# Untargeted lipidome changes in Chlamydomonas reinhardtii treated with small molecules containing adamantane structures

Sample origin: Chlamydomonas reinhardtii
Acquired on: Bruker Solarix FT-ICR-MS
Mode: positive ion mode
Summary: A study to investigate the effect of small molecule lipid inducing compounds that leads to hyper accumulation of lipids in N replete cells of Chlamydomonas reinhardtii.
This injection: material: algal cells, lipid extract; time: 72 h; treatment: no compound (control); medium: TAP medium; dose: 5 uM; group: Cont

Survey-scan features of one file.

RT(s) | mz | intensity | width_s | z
1350 | 956.602 | 4.9e6 | 11 | 1
1350 | 1821.011 | 4.8e6 | 10 | 1
1350 | 1540.829 | 3.5e6 | 9 | 1
1350 | 1488.877 | 2.5e6 | 9 | 1
1350 | 1540.538 | 1.8e6 | 10 | 1
1350 | 396.276 | 1.7e6 | 7 | -
1350 | 771.443 | 2.5e6 | 15 | -
1350 | 935.468 | 2.2e6 | 13 | -
1351 | 836.533 | 5.8e6 | 12 | 1
1351 | 1635.981 | 3.4e6 | 17 | -
1351 | 454.250 | 3.2e6 | 5 | -
1351 | 836.456 | 3.1e6 | 10 | 1
1351 | 995.580 | 1.8e6 | 17 | 1
1352 | 383.254 | 6.7e6 | 13 | 2
1352 | 1194.703 | 2.9e6 | 12 | 1
1352 | 771.464 | 2.5e6 | 14 | 1
1352 | 255.519 | 2.1e6 | 11 | -
1352 | 1635.845 | 2.1e6 | 19 | -
1352 | 1194.773 | 7.1e6 | 13 | 1
1352 | 1584.985 | 2.8e6 | 10 | 1
1352 | 836.398 | 2.5e6 | 11 | -
1352 | 383.299 | 2.3e6 | 17 | -
1352 | 1490.989 | 2.1e6 | 15 | -
1353 | 383.289 | 3.6e6 | 13 | 2
1353 | 1585.979 | 2.4e6 | 7 | 1
1354 | 1520.951 | 5.5e6 | 12 | 1
1354 | 1940.683 | 4.6e6 | 11 | -
1354 | 757.505 | 3.1e6 | 7 | 2
1354 | 1924.026 | 3.0e6 | 11 | -
1354 | 1817.796 | 2.6e6 | 7 | -
1354 | 1515.232 | 2.2e6 | 11 | 1
1354 | 757.629 | 1.8e6 | 9 | 2
1354 | 1633.971 | 5.7e6 | 15 | 1
1354 | 909.279 | 5.3e6 | 34 | 1
1354 | 807.554 | 5.0e6 | 11 | 1
1354 | 1519.858 | 4.9e6 | 9 | 1
1354 | 587.456 | 3.9e6 | 11 | 1
1354 | 587.441 | 3.7e6 | 12 | -
1354 | 771.487 | 2.4e6 | 17 | 1
1354 | 757.407 | 2.2e6 | 11 | 2
1354 | 191.634 | 1.9e6 | 8 | -
1354 | 1519.763 | 1.8e6 | 11 | 1
1355 | 728.520 | 6.3e6 | 18 | -
1355 | 1655.700 | 6.1e6 | 11 | 1
1355 | 1655.414 | 5.4e6 | 11 | 1
1355 | 255.503 | 4.3e6 | 12 | 3
1355 | 807.526 | 3.7e6 | 9 | -
1355 | 255.511 | 3.2e6 | 11 | 3
1355 | 1632.836 | 2.7e6 | 9 | 1
1355 | 191.630 | 2.3e6 | 11 | -
1355 | 454.298 | 2.0e6 | 36 | -
1356 | 1519.944 | 6.5e6 | 12 | -
1356 | 1669.825 | 2.4e6 | 6 | -
1356 | 807.482 | 2.2e6 | 13 | -
1356 | 807.427 | 2.0e6 | 11 | -
1356 | 1936.497 | 5.8e6 | 5 | -
1356 | 1632.968 | 4.8e6 | 16 | -
1356 | 955.416 | 2.6e6 | 17 | -
1356 | 1817.765 | 2.5e6 | 10 | -
1356 | 834.570 | 2.1e6 | 7 | -
1357 | 363.237 | 5.2e6 | 25 | 2
1357 | 1528.981 | 4.1e6 | 7 | 1
1357 | 363.254 | 2.3e6 | 23 | 2
1357 | 302.497 | 2.1e6 | 29 | 3
1357 | 834.587 | 2.1e6 | 9 | 1
1357 | 808.528 | 2.1e6 | 11 | -
1357 | 226.875 | 1.8e6 | 30 | -
1358 | 955.513 | 3.7e6 | 15 | -
1358 | 925.505 | 3.6e6 | 17 | -
1358 | 302.823 | 2.3e6 | 33 | -
1358 | 1670.694 | 2.2e6 | 8 | 1
1358 | 957.510 | 2.2e6 | 26 | -
1358 | 1669.942 | 5.7e6 | 10 | 1
1358 | 363.262 | 2.1e6 | 20 | -
1358 | 455.217 | 1.8e6 | 33 | -
1358 | 763.455 | 1.7e6 | 11 | -
1359 | 453.780 | 2.8e6 | 27 | 1
1359 | 1530.988 | 2.4e6 | 9 | 1
1359 | 1522.958 | 2.1e6 | 16 | -
1360 | 302.503 | 3.6e6 | 31 | 3
1360 | 1632.851 | 2.9e6 | 7 | -
1360 | 967.546 | 2.3e6 | 23 | -
1360 | 1817.619 | 2.1e6 | 17 | 3
1360 | 926.419 | 2.0e6 | 18 | 1
1360 | 742.530 | 2.0e6 | 16 | 1
1361 | 646.730 | 2.9e6 | 2 | -
1361 | 780.519 | 2.6e6 | 9 | 1
1361 | 780.488 | 2.1e6 | 6 | 1
1362 | 792.512 | 2.9e6 | 5 | -
1362 | 1814.604 | 5.5e6 | 11 | -
1362 | 956.508 | 3.6e6 | 27 | -
1362 | 728.494 | 2.8e6 | 5 | -
1363 | 926.507 | 2.7e6 | 17 | 1
1364 | 376.243 | 7.2e6 | 13 | 2
1364 | 1932.311 | 5.1e6 | 13 | -
1364 | 376.264 | 2.9e6 | 14 | 2
1364 | 1932.338 | 5.1e6 | 12 | -
1365 | 925.416 | 2.2e6 | 21 | -
1366 | 1936.485 | 5.6e6 | 13 | -
1366 | 1924.023 | 3.0e6 | 17 | -
1366 | 1944.884 | 2.9e6 | 13 | -
1366 | 1660.721 | 2.8e6 | 18 | 1
1366 | 1815.303 | 6.6e6 | 27 | -
1366 | 384.261 | 3.7e6 | 10 | -
1366 | 992.580 | 1.9e6 | 37 | -
1367 | 1658.431 | 5.7e6 | 23 | 1
1367 | 773.499 | 2.0e6 | 17 | -
1368 | 1518.846 | 7.9e6 | 9 | 1
1368 | 454.251 | 6.6e6 | 29 | -
1368 | 1523.967 | 3.5e6 | 11 | 1
1368 | 810.570 | 3.1e6 | 7 | 1
1368 | 454.282 | 1.8e6 | 29 | -
1368 | 909.210 | 1.7e6 | 16 | 1
1368 | 1658.713 | 5.5e6 | 9 | 1
1368 | 454.719 | 5.4e6 | 32 | -
1368 | 1816.305 | 4.4e6 | 29 | 1
1368 | 907.216 | 3.8e6 | 17 | -
1368 | 770.482 | 3.6e6 | 14 | -
1368 | 256.174 | 2.5e6 | 13 | 3
1368 | 773.461 | 2.2e6 | 15 | -
1369 | 384.268 | 8.2e6 | 14 | 2
1369 | 939.350 | 5.9e6 | 32 | 1
1369 | 1518.571 | 5.8e6 | 11 | 1
1369 | 809.569 | 3.6e6 | 17 | -
1369 | 836.594 | 3.6e6 | 13 | 1
1369 | 589.447 | 3.4e6 | 16 | 1
1369 | 589.474 | 2.9e6 | 14 | 1
1369 | 469.727 | 2.5e6 | 27 | 2
1370 | 1816.620 | 4.1e6 | 13 | -
1370 | 809.509 | 2.0e6 | 4 | -
1370 | 384.301 | 2.0e6 | 13 | 2
1370 | 809.442 | 1.9e6 | 17 | 1
1371 | 1512.982 | 7.4e6 | 10 | 1
1371 | 589.460 | 2.8e6 | 9 | -
1372 | 753.487 | 4.1e6 | 4 | -
1372 | 573.478 | 4.1e6 | 15 | 1
1372 | 1817.830 | 3.7e6 | 5 | -
1372 | 573.414 | 1.8e6 | 15 | 1
1372 | 573.449 | 3.1e6 | 14 | 1
1372 | 942.523 | 2.4e6 | 27 | 1
1372 | 745.485 | 2.1e6 | 14 | 1
1373 | 762.468 | 8.4e6 | 9 | 1
1373 | 762.490 | 7.5e6 | 8 | -
1373 | 762.398 | 4.7e6 | 13 | 1
1373 | 1651.401 | 4.1e6 | 13 | 1
1373 | 1652.681 | 4.1e6 | 9 | -
1373 | 1506.944 | 2.3e6 | 11 | 1
1373 | 381.233 | 2.0e6 | 12 | 2
1374 | 1815.619 | 6.3e6 | 11 | -
1374 | 1813.296 | 4.5e6 | 27 | -
1374 | 1813.608 | 3.7e6 | 27 | -
1374 | 573.464 | 3.2e6 | 13 | 1
1374 | 1654.684 | 2.1e6 | 8 | -
1375 | 809.544 | 3.7e6 | 10 | 1
1375 | 907.850 | 1.9e6 | 25 | -
1375 | 836.557 | 1.8e6 | 14 | -
1376 | 1814.301 | 6.8e6 | 26 | -
1376 | 1928.195 | 4.1e6 | 5 | -
1376 | 302.489 | 3.3e6 | 31 | -
1376 | 1936.524 | 5.6e6 | 5 | -
1376 | 1932.350 | 5.1e6 | 5 | -
1378 | 1940.715 | 4.5e6 | 5 | -
1378 | 1944.925 | 2.9e6 | 5 | -
1378 | 1557.973 | 2.7e6 | 11 | 1
1378 | 1563.007 | 2.5e6 | 19 | -
1378 | 836.602 | 1.7e6 | 4 | -
1379 | 453.796 | 3.3e6 | 35 | -
1379 | 911.468 | 3.2e6 | 6 | -
1379 | 1736.006 | 2.5e6 | 10 | 1
1379 | 1101.512 | 2.4e6 | 41 | 1
1380 | 1718.732 | 3.6e6 | 11 | -
1380 | 937.448 | 1.7e6 | 13 | -
1380 | 1556.972 | 3.0e6 | 11 | -
1380 | 1718.403 | 2.6e6 | 9 | 1
1381 | 1932.300 | 5.1e6 | 7 | -
1381 | 1720.730 | 3.4e6 | 9 | -
1381 | 1718.846 | 3.2e6 | 11 | 1
1381 | 1564.009 | 2.4e6 | 16 | -
1382 | 938.540 | 1.8e6 | 15 | -
1383 | 1606.992 | 6.1e6 | 9 | 1
1383 | 1624.013 | 4.6e6 | 10 | 1
1383 | 905.554 | 4.4e6 | 30 | 1
1383 | 1823.022 | 3.8e6 | 15 | 1
1383 | 814.464 | 3.7e6 | 11 | -
1383 | 1728.809 | 2.5e6 | 5 | -
1383 | 1623.860 | 2.1e6 | 7 | -
1384 | 905.516 | 5.0e6 | 22 | 1
1384 | 406.269 | 4.8e6 | 13 | 2
1384 | 1624.021 | 4.2e6 | 7 | 1
1384 | 937.533 | 2.8e6 | 20 | -
1384 | 1640.887 | 2.7e6 | 7 | -
1384 | 934.375 | 2.3e6 | 13 | 1
1384 | 270.837 | 1.8e6 | 12 | 3
1384 | 1641.043 | 7.7e6 | 9 | 1
1384 | 905.461 | 3.4e6 | 17 | -
1384 | 466.352 | 2.4e6 | 16 | -
1384 | 1693.072 | 2.2e6 | 8 | 1
1384 | 1728.492 | 1.9e6 | 10 | -
1385 | 1726.936 | 4.8e6 | 12 | -
1385 | 1727.488 | 3.2e6 | 11 | 3
1385 | 1726.479 | 3.2e6 | 11 | 3
1386 | 310.858 | 3.9e6 | 15 | 3
1386 | 1944.901 | 2.9e6 | 9 | -
1386 | 310.866 | 2.5e6 | 13 | 3
1386 | 905.392 | 2.0e6 | 29 | -
1386 | 1693.571 | 2.0e6 | 9 | 1
1386 | 233.148 | 1.9e6 | 14 | -
1386 | 310.873 | 5.3e6 | 11 | 3
1386 | 233.152 | 2.6e6 | 11 | -
1386 | 1641.898 | 2.6e6 | 9 | 1
1387 | 932.776 | 1.7e6 | 18 | -
1388 | 1936.501 | 5.7e6 | 9 | -
1388 | 931.435 | 4.2e6 | 17 | -
1388 | 406.256 | 4.0e6 | 12 | -
1388 | 1847.114 | 3.2e6 | 13 | 1
1388 | 1728.819 | 3.0e6 | 7 | -
1388 | 1667.056 | 2.6e6 | 9 | 1
1388 | 676.458 | 2.6e6 | 16 | -
1388 | 903.449 | 6.9e6 | 16 | 1
1388 | 1727.942 | 4.1e6 | 11 | 1
1388 | 931.364 | 2.8e6 | 18 | -
1388 | 1650.030 | 1.7e6 | 9 | 1
1389 | 838.469 | 7.3e6 | 11 | 1
1389 | 931.531 | 6.5e6 | 15 | -
1389 | 794.436 | 5.5e6 | 13 | 1
1389 | 676.482 | 3.3e6 | 11 | -
1389 | 676.412 | 2.0e6 | 14 | 1
1389 | 1683.070 | 2.0e6 | 23 | -
1390 | 838.413 | 6.6e6 | 11 | 1
1390 | 676.501 | 6.0e6 | 13 | 1
1390 | 904.507 | 6.0e6 | 20 | -
1390 | 1753.077 | 2.8e6 | 11 | 1
1390 | 794.486 | 4.6e6 | 7 | 1
1390 | 919.436 | 3.7e6 | 15 | 1
1390 | 419.248 | 2.7e6 | 11 | 2
1390 | 1634.978 | 1.9e6 | 17 | 1
1390 | 764.528 | 1.9e6 | 11 | 1
1391 | 451.738 | 2.5e6 | 19 | 2
1391 | 764.479 | 1.9e6 | 11 | -
1391 | 364.270 | 1.7e6 | 9 | 2
1392 | 904.544 | 7.7e6 | 20 | -
1392 | 903.380 | 6.1e6 | 19 | 1
1392 | 865.503 | 3.1e6 | 15 | 1
1392 | 777.472 | 2.2e6 | 14 | 1
1392 | 646.857 | 1.9e6 | 6 | -
1392 | 1684.077 | 1.9e6 | 21 | -
1392 | 950.536 | 1.8e6 | 17 | -
1392 | 937.560 | 1.7e6 | 9 | -
1392 | 776.537 | 7.4e6 | 11 | 1
1392 | 397.255 | 2.5e6 | 13 | 2
1392 | 771.516 | 1.8e6 | 9 | -
1393 | 794.495 | 5.6e6 | 6 | -
1393 | 364.257 | 2.7e6 | 7 | -
1393 | 647.258 | 2.1e6 | 7 | -
1393 | 796.566 | 1.9e6 | 12 | -
1393 | 840.505 | 1.8e6 | 8 | -
1394 | 776.561 | 7.7e6 | 17 | -
1394 | 786.557 | 6.8e6 | 5 | -
1394 | 776.469 | 4.7e6 | 15 | -
1394 | 646.791 | 2.7e6 | 5 | -
1394 | 995.578 | 2.3e6 | 21 | 1
1394 | 646.325 | 2.1e6 | 5 | -
1394 | 919.533 | 8.4e6 | 12 | 1
1394 | 364.245 | 7.4e6 | 17 | 2
1394 | 919.368 | 4.0e6 | 13 | 1
1395 | 702.470 | 4.9e6 | 13 | -
1395 | 364.263 | 4.0e6 | 10 | 2
1396 | 777.564 | 3.8e6 | 17 | 1
1396 | 702.420 | 3.1e6 | 14 | 1
1396 | 756.469 | 2.9e6 | 9 | 1
1396 | 646.762 | 2.0e6 | 7 | -
1396 | 786.575 | 1.8e6 | 7 | -
1397 | 702.515 | 7.3e6 | 14 | 1
1397 | 703.474 | 2.7e6 | 11 | 1
1397 | 865.468 | 2.5e6 | 9 | 1
1397 | 906.524 | 1.9e6 | 7 | -
1398 | 891.469 | 5.6e6 | 7 | 1
1398 | 919.472 | 4.2e6 | 4 | -
1398 | 728.379 | 2.7e6 | 12 | 1
1398 | 703.496 | 2.5e6 | 11 | -
1398 | 918.522 | 2.5e6 | 6 | -
1398 | 777.520 | 1.9e6 | 11 | 1
1398 | 931.472 | 1.8e6 | 4 | -
1398 | 786.556 | 7.5e6 | 2 | -
1398 | 1936.525 | 5.6e6 | 11 | -
1398 | 388.269 | 2.1e6 | 17 | -
1398 | 744.517 | 2.1e6 | 6 | -
1399 | 892.351 | 2.5e6 | 13 | -
1400 | 891.502 | 6.2e6 | 17 | 1
1400 | 776.515 | 3.4e6 | 4 | -
1400 | 917.495 | 3.4e6 | 5 | -
1400 | 1944.925 | 3.0e6 | 11 | -
1400 | 757.525 | 2.4e6 | 5 | -
1400 | 1685.084 | 1.7e6 | 26 | 1
1401 | 958.572 | 6.5e6 | 5 | 1
1401 | 1928.198 | 4.2e6 | 11 | -
1401 | 891.349 | 3.1e6 | 14 | -
1402 | 908.408 | 4.5e6 | 9 | -
1402 | 1679.019 | 1.7e6 | 6 | 1
1402 | 958.517 | 5.9e6 | 13 | 1
1402 | 891.413 | 4.0e6 | 12 | -
1402 | 905.460 | 3.1e6 | 7 | 1
1403 | 1940.666 | 4.7e6 | 3 | -
1403 | 377.238 | 3.1e6 | 3 | -
1403 | 757.444 | 2.3e6 | 21 | -
1403 | 1644.474 | 1.8e6 | 8 | -
1404 | 903.449 | 4.1e6 | 15 | -
1404 | 958.440 | 4.1e6 | 23 | 1
1404 | 1661.984 | 2.5e6 | 9 | -
1404 | 479.274 | 2.0e6 | 11 | 2
1404 | 251.516 | 7.3e6 | 5 | -
1404 | 188.634 | 5.7e6 | 15 | -
1404 | 775.496 | 2.4e6 | 11 | -
1404 | 869.515 | 2.4e6 | 5 | -
1404 | 776.454 | 1.8e6 | 7 | -
1405 | 1932.318 | 5.1e6 | 12 | -
1405 | 839.612 | 3.0e6 | 9 | 1
1405 | 887.534 | 2.7e6 | 7 | -
1405 | 948.389 | 2.4e6 | 17 | 1
1405 | 794.540 | 2.3e6 | 12 | -
1405 | 739.474 | 2.3e6 | 5 | -
1405 | 963.376 | 1.9e6 | 31 | -
1405 | 728.385 | 1.9e6 | 7 | 1
1406 | 1606.929 | 4.6e6 | 6 | -
1406 | 377.796 | 3.7e6 | 8 | 2
1406 | 150.915 | 2.4e6 | 8 | -
1406 | 406.287 | 2.2e6 | 10 | 2
1406 | 812.468 | 6.0e6 | 14 | 1
1406 | 963.557 | 4.8e6 | 17 | 1
1406 | 406.272 | 4.4e6 | 13 | 2
1406 | 739.460 | 2.6e6 | 9 | -
1406 | 775.448 | 2.1e6 | 11 | -
1406 | 754.241 | 2.1e6 | 5 | -
1406 | 385.304 | 2.0e6 | 9 | -
1407 | 251.535 | 6.5e6 | 5 | -
1407 | 1928.167 | 4.1e6 | 9 | -
1407 | 755.662 | 2.7e6 | 12 | -
1407 | 949.473 | 2.5e6 | 18 | -
1407 | 1528.999 | 2.5e6 | 5 | 1
1407 | 1527.990 | 2.5e6 | 8 | 1
1407 | 647.259 | 2.2e6 | 6 | -
1408 | 738.494 | 7.2e6 | 13 | 1
1408 | 1508.040 | 6.8e6 | 11 | 1
1408 | 577.499 | 6.0e6 | 12 | 1
1408 | 251.843 | 5.2e6 | 13 | 3
1408 | 1522.601 | 3.5e6 | 9 | 1
1408 | 188.885 | 3.0e6 | 12 | -
1408 | 188.648 | 2.9e6 | 8 | -
1408 | 251.861 | 2.6e6 | 9 | -
1408 | 738.384 | 2.5e6 | 15 | -
1408 | 573.480 | 2.2e6 | 13 | -
1408 | 905.525 | 1.8e6 | 3 | -
1408 | 1574.976 | 8.3e6 | 9 | 1
1408 | 188.638 | 8.2e6 | 9 | -
1408 | 385.277 | 7.4e6 | 8 | 2
1408 | 188.643 | 6.0e6 | 9 | -
1408 | 837.453 | 5.1e6 | 11 | 1
1408 | 1490.987 | 4.9e6 | 10 | 1
1408 | 251.504 | 4.7e6 | 9 | 3
1408 | 1607.934 | 4.3e6 | 5 | 1
1408 | 1924.030 | 3.0e6 | 9 | -
1408 | 963.455 | 3.0e6 | 33 | 1
1408 | 1606.538 | 2.6e6 | 9 | 1
1408 | 1507.032 | 2.6e6 | 9 | -
1408 | 385.287 | 2.5e6 | 3 | 2
1408 | 837.392 | 2.5e6 | 11 | 1
1408 | 251.544 | 2.4e6 | 13 | -
1408 | 256.846 | 2.1e6 | 11 | -
1408 | 188.893 | 2.0e6 | 7 | -
1408 | 378.275 | 1.9e6 | 21 | -
1408 | 150.913 | 1.9e6 | 8 | -
1408 | 1575.799 | 1.7e6 | 5 | -
1409 | 377.306 | 7.3e6 | 13 | -
1409 | 385.271 | 7.0e6 | 11 | 2
1409 | 251.514 | 6.4e6 | 9 | 3
1409 | 427.249 | 6.1e6 | 11 | 2
1409 | 948.564 | 6.0e6 | 13 | 1
1409 | 577.512 | 5.6e6 | 11 | -
1409 | 738.431 | 4.7e6 | 10 | 1
1409 | 1523.880 | 4.3e6 | 4 | -
1409 | 948.465 | 3.8e6 | 17 | -
1409 | 427.265 | 3.4e6 | 11 | 2
1409 | 188.888 | 2.6e6 | 11 | -
1409 | 573.467 | 2.1e6 | 12 | -
1409 | 256.852 | 1.9e6 | 8 | -
1410 | 738.468 | 7.0e6 | 13 | -
1410 | 1691.042 | 5.4e6 | 10 | 1
1410 | 1690.924 | 4.8e6 | 5 | 1
1410 | 854.347 | 4.2e6 | 10 | 1
1410 | 1583.980 | 1.8e6 | 6 | -
1410 | 591.478 | 1.8e6 | 9 | -
1410 | 837.510 | 8.1e6 | 8 | 1
1410 | 764.465 | 7.5e6 | 9 | 1
1410 | 1645.898 | 5.0e6 | 7 | -
1411 | 1610.053 | 3.2e6 | 8 | -
1411 | 885.306 | 2.5e6 | 13 | 1
1411 | 754.259 | 2.4e6 | 5 | -
1411 | 796.507 | 2.4e6 | 12 | 1
1411 | 1600.508 | 1.8e6 | 7 | 1
1411 | 764.359 | 1.8e6 | 6 | -
